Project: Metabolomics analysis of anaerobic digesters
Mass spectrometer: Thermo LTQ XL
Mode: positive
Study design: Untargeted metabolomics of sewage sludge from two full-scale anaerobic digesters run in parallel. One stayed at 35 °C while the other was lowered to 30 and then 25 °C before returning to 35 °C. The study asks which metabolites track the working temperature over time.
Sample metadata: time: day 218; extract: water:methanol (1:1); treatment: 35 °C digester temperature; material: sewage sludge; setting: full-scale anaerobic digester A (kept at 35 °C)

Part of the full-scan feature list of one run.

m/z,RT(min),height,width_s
375.250,11.70,2.2e4,61
198.185,11.72,2.6e4,61
595.197,11.73,2.9e4,13
321.046,11.73,1.3e4,7
220.941,11.75,2.1e4,7
98.918,11.75,1.9e4,36
164.947,11.75,1.2e4,9
156.041,11.76,2.6e4,12
180.894,11.76,1.3e4,15
121.974,11.76,1.2e4,17
348.048,11.76,9.6e3,8
195.079,11.78,2.4e5,17
217.061,11.78,1.0e5,16
239.043,11.78,4.0e4,15
212.106,11.78,3.6e4,15
233.035,11.78,3.6e4,18
382.949,11.78,2.9e4,33
448.980,11.78,2.4e4,7
82.945,11.78,2.4e4,11
279.159,11.78,1.5e4,8
308.933,11.78,1.4e4,19
164.920,11.78,1.3e4,18
262.925,11.78,1.1e4,7
255.017,11.79,2.3e4,18
610.177,11.79,2.1e4,44
118.086,11.79,1.3e4,7
286.120,11.81,2.4e4,23
392.095,11.81,9.6e3,7
435.250,11.82,2.8e4,10
178.924,11.82,1.5e4,14
197.075,11.82,8.0e3,9
218.065,11.84,7.7e3,5
186.991,11.85,1.7e4,10
222.151,11.85,1.4e4,15
362.025,11.85,1.1e4,31
327.068,11.85,8.2e3,5
144.927,11.86,2.3e4,48
276.902,11.86,1.5e4,10
247.128,11.86,1.1e4,4
218.943,11.88,1.4e5,41
180.987,11.88,5.4e4,11
464.306,11.88,1.2e4,14
347.055,11.88,8.1e3,5
215.125,11.89,1.1e4,11
326.066,11.91,6.3e4,33
289.112,11.91,1.4e4,37
366.054,11.94,3.1e4,35
128.953,11.94,1.5e4,7
388.037,11.94,9.6e3,22
122.964,11.95,8.8e4,45
96.921,11.95,5.9e4,39
158.996,11.95,2.8e4,45
76.075,11.95,2.2e4,6
302.944,11.95,1.2e4,16
347.053,11.95,1.0e4,13
76.503,11.95,1.0e4,7
104.990,11.97,8.3e4,6
288.117,11.97,2.2e4,20
310.098,11.97,2.1e4,16
164.106,11.97,2.0e4,32
186.991,11.97,2.0e4,5
114.091,11.98,1.6e4,34
368.051,11.98,1.2e4,27
551.353,11.98,1.1e4,6
81.987,12.00,5.7e4,19
326.068,12.00,5.3e4,6
391.284,12.00,1.6e4,10
524.305,12.00,1.3e4,13
266.157,12.00,1.0e4,10
151.096,12.01,9.1e3,5
217.104,12.01,8.0e3,4
112.895,12.03,2.7e4,11
204.141,12.03,2.5e4,31
285.975,12.03,1.6e4,13
78.955,12.03,1.5e4,18
164.114,12.03,1.0e4,18
158.912,12.03,9.1e3,10
207.159,12.04,8.4e3,11
286.121,12.06,3.2e4,20
308.102,12.07,3.6e4,4
256.973,12.07,1.1e4,5
269.101,12.07,1.1e4,11
114.893,12.09,1.1e4,12
194.730,12.09,1.0e4,49
376.932,12.09,1.0e4,7
138.938,12.10,3.8e4,70
101.071,12.10,2.3e4,5
276.901,12.11,8.5e3,12
180.987,12.13,5.8e4,11
226.987,12.13,1.0e4,11
332.074,12.14,1.7e4,3
220.941,12.14,1.3e4,18
268.098,12.16,2.5e4,16
311.095,12.16,1.8e4,16
345.169,12.16,1.5e4,6
122.945,12.16,1.2e4,31
508.331,12.16,1.1e4,5
286.106,12.17,3.7e4,33
331.080,12.17,1.7e4,13
471.353,12.17,1.4e4,11
